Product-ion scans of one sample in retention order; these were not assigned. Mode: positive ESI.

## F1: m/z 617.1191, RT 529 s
m/z;intensidad
176.121;3
225.037;3
234.082;3
300.073;6
301.054;3
356.066;3
475.991;3
540.013;4
572.193;3
572.232;3
614.248;3
614.463;3
615.304;4
617.118;100

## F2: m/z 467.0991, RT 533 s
m/z;intensidad
158.087;6
180.109;3
184.069;3
211.150;5
213.158;4
227.143;6
227.181;5
228.195;4
241.191;3
319.230;4
320.245;3
337.243;8
412.289;5
467.098;100

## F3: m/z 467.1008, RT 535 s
m/z;intensidad
147.122;6
171.124;7
173.136;6
209.130;9
210.146;7
227.146;13
228.149;7
295.222;9
337.238;24
338.248;13
412.285;20
453.713;7
465.179;7
467.098;100

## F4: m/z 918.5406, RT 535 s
m/z;intensidad
146.982;65
577.510;11
578.529;7
599.503;35
600.483;10
721.484;6
723.486;53
724.492;18
725.518;6
780.555;8
782.563;100
783.567;54
784.526;8
784.573;11

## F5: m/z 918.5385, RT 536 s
m/z;intensidad
146.981;72
184.073;7
577.514;14
578.515;11
599.500;42
600.503;12
601.495;7
721.469;10
723.491;65
724.489;26
782.436;12
782.564;100
783.573;44
784.565;11

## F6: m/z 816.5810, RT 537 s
m/z;intensidad
125.001;3
146.980;18
164.998;2
184.073;100
185.077;12
186.081;4
421.233;5
633.501;3
757.449;2
757.515;9
758.516;7
782.576;3
783.559;2
816.588;5

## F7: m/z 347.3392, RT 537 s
m/z;intensidad
123.089;6
136.101;6
165.136;7
179.153;24
180.163;8
262.245;7
276.261;14
291.281;28
292.284;12
319.296;6
332.320;5
345.232;7
345.328;9
347.337;100

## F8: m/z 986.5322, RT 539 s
m/z;intensidad
146.981;36
184.072;8
577.516;11
599.497;29
600.489;8
723.491;34
724.507;17
726.544;8
780.548;8
782.572;100
783.464;11
783.549;37
784.584;15
850.565;7

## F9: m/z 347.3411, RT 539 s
m/z;intensidad
109.075;5
123.089;6
135.087;6
151.117;6
164.129;7
179.147;13
193.173;9
206.175;5
263.229;8
276.236;5
290.289;5
291.283;9
345.329;9
347.342;100

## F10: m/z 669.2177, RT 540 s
m/z;intensidad
146.976;2
158.067;2
198.128;2
311.293;6
312.298;4
532.439;3
613.156;7
666.655;2
666.713;2
667.705;7
669.217;100

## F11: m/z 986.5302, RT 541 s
m/z;intensidad
146.982;24
184.072;6
577.506;15
599.463;14
599.506;18
600.478;8
723.495;22
724.500;13
780.520;8
782.573;100
783.558;37
784.512;8
784.555;10
784.604;6

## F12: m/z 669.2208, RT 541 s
m/z;intensidad
121.113;4
189.127;4
221.147;4
245.241;5
309.282;5
311.292;8
465.245;5
665.539;5
666.704;7
667.099;4
667.399;5
667.691;6
669.218;100

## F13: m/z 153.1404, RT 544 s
m/z;intensidad
108.079;4
125.107;11
153.139;100

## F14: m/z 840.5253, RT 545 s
m/z;intensidad
146.980;65
184.074;100
577.522;10
597.483;7
599.429;7
599.504;30
600.510;10
723.404;10
723.504;23
724.477;11
724.512;9
782.568;59
783.557;24
784.575;15

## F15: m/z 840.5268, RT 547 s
m/z;intensidad
125.001;11
146.981;60
184.075;100
577.520;16
578.519;6
599.496;40
600.509;14
653.536;8
723.409;6
723.490;30
724.490;9
782.569;78
783.567;19
784.583;13

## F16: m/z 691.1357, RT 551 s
m/z;intensidad
184.071;3
223.057;2
224.061;2
225.045;2
226.069;1
299.065;3
300.065;3
301.059;3
355.075;1
356.065;2
357.066;2
358.059;1
689.500;2
691.137;100

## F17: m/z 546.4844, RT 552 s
m/z;intensidad
193.123;4
226.144;4
270.237;11
327.209;4
467.335;4
477.259;4
527.398;4
543.407;4
543.459;4
544.268;9
544.340;4
544.412;4
544.494;6
546.480;100

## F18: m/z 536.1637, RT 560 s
m/z;intensidad
149.045;12
167.056;38
225.045;11
239.096;11
252.268;7
264.267;67
281.051;12
282.278;10
299.060;100
300.061;27
301.061;11
344.975;20
359.027;13
415.033;12

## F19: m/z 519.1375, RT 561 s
m/z;intensidad
149.045;7
167.056;60
168.054;8
225.044;18
239.094;11
264.269;16
281.049;12
283.028;11
299.061;100
300.062;31
301.059;14
344.974;25
345.980;7
359.025;8

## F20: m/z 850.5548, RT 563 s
m/z;intensidad
146.983;82
223.061;10
299.055;13
355.070;25
356.066;17
359.028;14
577.518;22
599.500;56
600.503;23
723.487;62
724.499;25
782.566;100
783.576;52
784.576;12

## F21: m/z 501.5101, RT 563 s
m/z;intensidad
109.065;3
167.058;11
264.269;21
265.270;5
276.243;5
291.271;17
304.288;4
305.285;3
305.307;3
319.307;9
320.315;7
498.407;3
499.371;3
501.511;100

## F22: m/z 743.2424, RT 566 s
m/z;intensidad
184.074;44
455.298;2
460.272;3
461.281;3
521.130;2
603.534;3
604.538;2
687.129;2
687.175;4
689.168;2
689.206;2
740.553;3
741.578;2
743.240;100

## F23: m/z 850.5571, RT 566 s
m/z;intensidad
146.981;61
301.133;6
355.066;7
359.026;6
577.507;18
578.526;8
599.504;34
600.500;19
721.467;5
723.500;44
724.501;17
782.567;100
783.571;35
784.577;13

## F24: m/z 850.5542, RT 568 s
m/z;intensidad
146.982;76
164.991;9
301.139;6
577.516;20
578.524;9
599.501;44
600.501;18
723.500;45
724.499;25
780.559;6
782.565;100
783.450;7
783.564;43
784.583;14

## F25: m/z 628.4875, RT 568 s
m/z;intensidad
226.949;2
237.082;4
355.001;2
355.065;3
415.027;2
494.289;6
510.287;3
560.245;3
560.500;100
561.359;2
561.506;43
562.449;3
562.505;6
626.648;3

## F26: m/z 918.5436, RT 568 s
m/z;intensidad
146.982;47
577.513;14
578.492;6
578.530;6
599.425;5
599.505;30
600.500;9
723.505;38
724.500;19
780.538;7
782.564;100
783.576;35
784.577;12
916.188;8

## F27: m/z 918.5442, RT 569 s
m/z;intensidad
146.981;47
467.260;6
577.508;14
597.485;9
599.501;39
600.501;14
723.502;42
724.501;17
725.504;9
782.573;100
783.573;36
784.573;10
915.201;11
916.149;9

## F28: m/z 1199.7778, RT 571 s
m/z;intensidad
146.978;3
219.177;2
362.920;2
723.487;2
725.500;2
782.484;3
782.559;8
783.526;2
783.573;4
824.676;2
832.597;3
1197.701;3
1197.774;5
1199.785;100

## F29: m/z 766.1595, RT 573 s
m/z;intensidad
120.969;6
146.982;19
163.998;9
184.073;100
185.076;22
186.077;15
299.062;6
561.515;9
625.508;7
707.494;15
708.497;10
709.493;6
709.517;7
766.155;79

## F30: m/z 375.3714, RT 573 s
m/z;intensidad
150.120;4
165.090;4
165.141;16
178.153;4
179.145;4
277.122;4
291.278;5
304.285;6
305.270;3
319.308;19
320.318;4
360.349;4
373.241;4
375.371;100

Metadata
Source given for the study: animalia
Instrument: maXis
Preparation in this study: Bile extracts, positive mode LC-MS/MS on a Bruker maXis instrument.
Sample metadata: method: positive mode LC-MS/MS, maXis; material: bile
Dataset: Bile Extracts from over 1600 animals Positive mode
